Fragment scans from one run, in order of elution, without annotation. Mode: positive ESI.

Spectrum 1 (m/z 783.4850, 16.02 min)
mz_values = [97.1014,121.1011,135.1176,237.2215,273.2241,301.2195,611.4696,783.4841]
intensity_values = [3,2,3,2,8,100,33,13]

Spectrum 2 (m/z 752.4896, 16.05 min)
mz_values = [83.0859,95.0860,97.1014,109.1011,121.1013,135.1170,273.2241,299.2039,301.2197,319.2312,393.2616,611.4704,752.4894]
intensity_values = [3,3,4,2,3,3,5,5,100,2,6,11,39]

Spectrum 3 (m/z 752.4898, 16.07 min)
mz_values = [83.0858,95.0860,97.1016,109.1011,111.1168,273.2250,299.2047,301.2197,319.2305,393.2611,611.4695,752.4884]
intensity_values = [3,3,3,2,2,6,3,100,2,3,10,37]

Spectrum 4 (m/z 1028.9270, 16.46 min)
mz_values = [155.0701,241.1079,1026.4436,1028.9233]
intensity_values = [15,4,19,100]

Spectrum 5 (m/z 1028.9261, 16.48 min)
mz_values = [155.0703,241.1086,1026.4445,1028.9231]
intensity_values = [15,3,19,100]

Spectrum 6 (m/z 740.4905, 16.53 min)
mz_values = [81.0706,95.0856,109.1010,121.1016,220.1694,273.1888,289.2163,301.2200,599.4678,738.4725,740.4855]
intensity_values = [4,6,4,3,41,9,7,100,16,9,47]

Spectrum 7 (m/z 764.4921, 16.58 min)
mz_values = [95.0857,135.1169,299.2038,623.4684,764.4888]
intensity_values = [14,5,100,14,52]

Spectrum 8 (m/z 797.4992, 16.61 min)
mz_values = [95.0856,121.1006,197.0810,273.2242,301.2195,625.4860,797.4978]
intensity_values = [3,3,18,6,100,28,15]

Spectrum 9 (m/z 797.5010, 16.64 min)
mz_values = [95.0851,121.1013,197.0806,301.2194,625.4850,797.4977]
intensity_values = [4,2,9,100,29,16]

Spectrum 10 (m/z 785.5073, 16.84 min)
mz_values = [220.1693,276.1956,303.2426,311.2584,321.2524,322.2406,613.4935,753.4814,785.5044]
intensity_values = [82,18,16,6,7,10,71,9,100]

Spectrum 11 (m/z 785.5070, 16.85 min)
mz_values = [95.0856,220.1696,276.1962,303.2431,321.2546,322.2371,613.4933,647.4694,785.5062]
intensity_values = [3,100,21,14,8,11,69,8,89]

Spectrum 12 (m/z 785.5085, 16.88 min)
mz_values = [97.1009,220.1696,276.1966,301.2218,303.2436,322.2390,613.4950,647.4685,785.5059]
intensity_values = [3,100,18,4,14,13,59,8,79]

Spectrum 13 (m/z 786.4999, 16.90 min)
mz_values = [95.0856,220.1695,276.1960,304.2260,322.2387,359.2686,613.4938,647.4676]
intensity_values = [2,100,16,9,12,5,46,16]

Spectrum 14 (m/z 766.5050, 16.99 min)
mz_values = [97.1012,273.2245,301.2192,302.2228,625.4852,766.5031]
intensity_values = [2,5,100,18,9,31]

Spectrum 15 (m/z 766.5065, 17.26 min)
mz_values = [95.0852,109.1008,301.2195,625.4865,766.5028]
intensity_values = [4,4,100,10,37]

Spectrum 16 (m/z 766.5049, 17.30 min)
mz_values = [95.0854,109.1013,301.2198,625.4843,766.5014]
intensity_values = [4,4,100,11,34]

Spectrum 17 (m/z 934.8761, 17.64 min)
mz_values = [86.0964,262.1045,352.2379,593.2561,694.4159,706.3366,779.4678,836.5105,890.5296,934.8754]
intensity_values = [21,22,64,23,7,6,6,5,6,100]

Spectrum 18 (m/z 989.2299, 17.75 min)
mz_values = [86.0965,136.0756,182.0808,284.1975,297.1085,425.1679,460.2203,575.2473,637.8753,694.9184,756.3188,836.5137,893.0586,928.8770,989.2298]
intensity_values = [11,6,8,5,14,8,6,5,6,5,11,4,4,5,100]

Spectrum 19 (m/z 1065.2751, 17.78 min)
mz_values = [86.0968,246.1440,352.2377,575.2483,637.8742,694.4161,779.4691,836.0095,893.0515,928.5721,983.4471,1020.9174]
intensity_values = [11,21,100,8,6,8,14,12,11,10,8,26]

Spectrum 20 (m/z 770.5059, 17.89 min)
mz_values = [95.0852,110.0600,166.1225,220.1696,276.1955,322.2382,628.4941,770.5012]
intensity_values = [3,3,64,100,8,13,9,48]

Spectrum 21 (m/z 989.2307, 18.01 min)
mz_values = [86.0969,136.0747,182.0801,284.1957,297.1075,425.1667,460.2175,637.8738,694.4144,756.3182,836.0084,869.4011,928.5715,989.2302]
intensity_values = [14,6,8,6,13,9,5,8,6,13,5,4,6,100]

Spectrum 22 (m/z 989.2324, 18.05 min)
mz_values = [86.0964,182.0805,297.1074,425.1666,460.2210,637.8757,756.3171,779.4662,836.0103,989.2297]
intensity_values = [14,9,12,8,5,8,11,9,6,100]

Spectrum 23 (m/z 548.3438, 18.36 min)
mz_values = [69.0696,81.0699,95.0856,97.1009,109.1011,121.1009,135.1165,149.1317]
intensity_values = [26,83,100,54,38,83,75,28]

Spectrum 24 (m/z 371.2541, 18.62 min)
mz_values = [219.1879,266.1282,300.2425,308.1757,323.1994]
intensity_values = [4,100,28,35,42]

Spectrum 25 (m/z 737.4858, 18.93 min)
mz_values = [81.0703,95.0855,125.0000,220.1683,276.1943,289.2159,311.2580,329.2572,347.2688,409.2237,427.2346,445.2458,501.2717,562.4896,599.4644,737.4843]
intensity_values = [2,3,7,6,3,4,5,3,30,6,82,14,20,14,2,100]

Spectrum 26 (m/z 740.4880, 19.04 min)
mz_values = [97.1011,124.9995,220.1693,261.2224,289.2161,345.2426,347.2695,427.2357,501.2725,599.4668,738.4874,740.4864]
intensity_values = [5,15,8,6,51,24,27,59,15,35,100,71]

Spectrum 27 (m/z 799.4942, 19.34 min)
mz_values = [70.0648,86.0965,187.1076,355.2352,439.7373,545.8143,612.3706,750.9598,779.4700,799.4943]
intensity_values = [4,24,100,5,5,4,5,7,7,27]

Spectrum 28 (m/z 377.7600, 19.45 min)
mz_values = [69.0701,81.0702,83.0854,94.0651,97.1009,109.1016,220.1699,233.2010,238.1807,280.2631,307.2505,321.2538]
intensity_values = [2,4,4,12,3,2,12,26,7,9,100,31]

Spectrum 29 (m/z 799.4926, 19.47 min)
mz_values = [70.0652,86.0963,134.0964,185.1281,187.1073,242.1491,284.1977,300.1916,313.1865,355.2345,371.2279,376.2231,426.2707,439.7384,468.3180,470.2979,496.2800,541.3348,545.8160,602.3565,612.3706,637.8746,694.4178,750.9578,779.9703,799.4923]
intensity_values = [4,23,3,2,100,4,5,8,4,6,4,3,7,8,2,6,4,6,6,4,6,5,4,7,4,25]

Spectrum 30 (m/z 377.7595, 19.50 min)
mz_values = [69.0700,81.0702,94.0648,233.2011,238.1794,280.2635,307.2501,321.2537]
intensity_values = [2,4,9,20,7,8,100,28]

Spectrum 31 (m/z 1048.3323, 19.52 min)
mz_values = [86.0962,187.1075,197.0804,300.1920,575.5028,779.9709,836.0132,928.5757,964.0874]
intensity_values = [2,23,100,4,42,3,3,6,5]

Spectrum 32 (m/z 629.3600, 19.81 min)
mz_values = [308.1756,310.1913,320.1760,322.1911,334.1919,629.3599]
intensity_values = [100,98,39,46,4,30]

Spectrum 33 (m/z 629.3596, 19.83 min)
mz_values = [220.1694,308.1756,310.1910,320.1756,322.1909,334.1919,629.3588]
intensity_values = [3,98,100,40,43,4,28]

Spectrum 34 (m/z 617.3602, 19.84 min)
mz_values = [95.0853,251.1042,271.1721,296.1758,308.1764,310.1914,322.1909,617.3586]
intensity_values = [3,5,4,100,32,96,32,21]

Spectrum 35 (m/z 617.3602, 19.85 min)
mz_values = [95.0858,251.1046,271.1724,296.1756,308.1761,310.1913,322.1915,617.3588]
intensity_values = [2,4,5,100,36,98,33,21]

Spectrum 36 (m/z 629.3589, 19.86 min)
mz_values = [220.1702,308.1757,310.1911,320.1759,322.1910,629.3594]
intensity_values = [3,89,100,34,41,28]

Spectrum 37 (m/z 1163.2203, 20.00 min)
mz_values = [779.4678,836.5133,892.5543,928.5721,964.0923,1013.1233,1105.6901,1163.2191]
intensity_values = [5,7,13,16,18,13,17,100]

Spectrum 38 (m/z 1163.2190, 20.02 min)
mz_values = [355.2350,779.4717,836.5155,893.0598,928.0724,964.0933,1013.6282,1049.1453,1105.1833,1163.2183]
intensity_values = [3,4,6,9,14,13,13,5,12,100]

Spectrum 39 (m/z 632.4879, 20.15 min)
mz_values = [85.0649,94.0651,220.1691,251.1055,276.1961,296.1756,301.2193,304.2268,308.1757,310.1908,322.1911,336.2057,396.2737,612.4723,614.4756,632.4863]
intensity_values = [3,4,100,2,2,6,4,6,3,89,30,3,3,3,5,33]

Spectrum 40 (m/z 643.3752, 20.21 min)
mz_values = [220.1711,308.1753,310.1906,320.1756,322.1909,324.2063,334.1914,336.2068,392.2693,643.3731]
intensity_values = [4,87,74,27,100,69,32,32,9,52]

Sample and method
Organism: Pseudoalteromonas
Mass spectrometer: impact II
Sample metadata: medium: agar; extract: Lyophilized; strain: DL2-2.2
Data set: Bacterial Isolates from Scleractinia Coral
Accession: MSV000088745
